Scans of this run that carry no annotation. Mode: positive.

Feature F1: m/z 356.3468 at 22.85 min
62.060, 100; 67.054, 4; 69.069, 3; 71.085, 25; 81.071, 9; 83.086, 5; 85.101, 18; 95.088, 14; 97.103, 9; 99.119, 5; 109.103, 7; 123.116, 7; 338.342, 12; 339.324, 18; 340.335, 4; 356.349, 3

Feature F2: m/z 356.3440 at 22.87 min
62.060, 100; 63.063, 5; 67.055, 4; 69.070, 8; 71.086, 29; 81.070, 13; 83.086, 6; 85.100, 27; 95.086, 17; 97.101, 8; 99.119, 3; 109.102, 9; 111.116, 6; 123.120, 4; 338.342, 22; 339.324, 27; 340.334, 5; 341.310, 3; 356.348, 7

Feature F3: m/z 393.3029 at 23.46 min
149.020, 12; 301.219, 3; 376.180, 4; 376.259, 100; 377.261, 30; 378.266, 4

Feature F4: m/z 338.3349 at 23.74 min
67.055, 27; 69.070, 81; 71.087, 32; 72.085, 11; 79.055, 8; 81.069, 25; 83.086, 69; 85.099, 23; 86.060, 31; 86.094, 9; 93.071, 17; 95.085, 29; 97.066, 21; 97.102, 100; 98.107, 7; 100.078, 22; 101.078, 7; 107.084, 15; 109.100, 22; 111.080, 28; 111.117, 47; 114.090, 39; 121.101, 33; 123.118, 12; 125.096, 12; 125.134, 9; 128.107, 18; 135.119, 19; 136.137, 7; 139.112, 14; 142.118, 18; 149.132, 22; 153.127, 7; 156.137, 13; 156.167, 7; 163.147, 7

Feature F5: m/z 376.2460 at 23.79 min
219.129, 38; 292.202, 38; 293.190, 53; 302.191, 100; 303.188, 65; 374.223, 49

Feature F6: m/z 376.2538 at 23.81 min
209.128, 54; 292.201, 40; 293.197, 46; 302.187, 100; 358.238, 28

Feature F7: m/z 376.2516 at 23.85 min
209.123, 61; 292.203, 100; 292.289, 35; 293.177, 98; 302.183, 73

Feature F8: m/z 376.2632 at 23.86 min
209.133, 11; 218.146, 5; 292.195, 17; 293.181, 15; 293.252, 5; 302.185, 13; 303.214, 5; 376.259, 100

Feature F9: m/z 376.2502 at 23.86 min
209.125, 24; 275.219, 26; 292.199, 100; 293.187, 43; 295.275, 25; 302.188, 38

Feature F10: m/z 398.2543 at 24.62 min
199.141, 75; 199.175, 100

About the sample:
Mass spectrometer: micrOTOF-Q II
This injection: run type: pooled QC
Study: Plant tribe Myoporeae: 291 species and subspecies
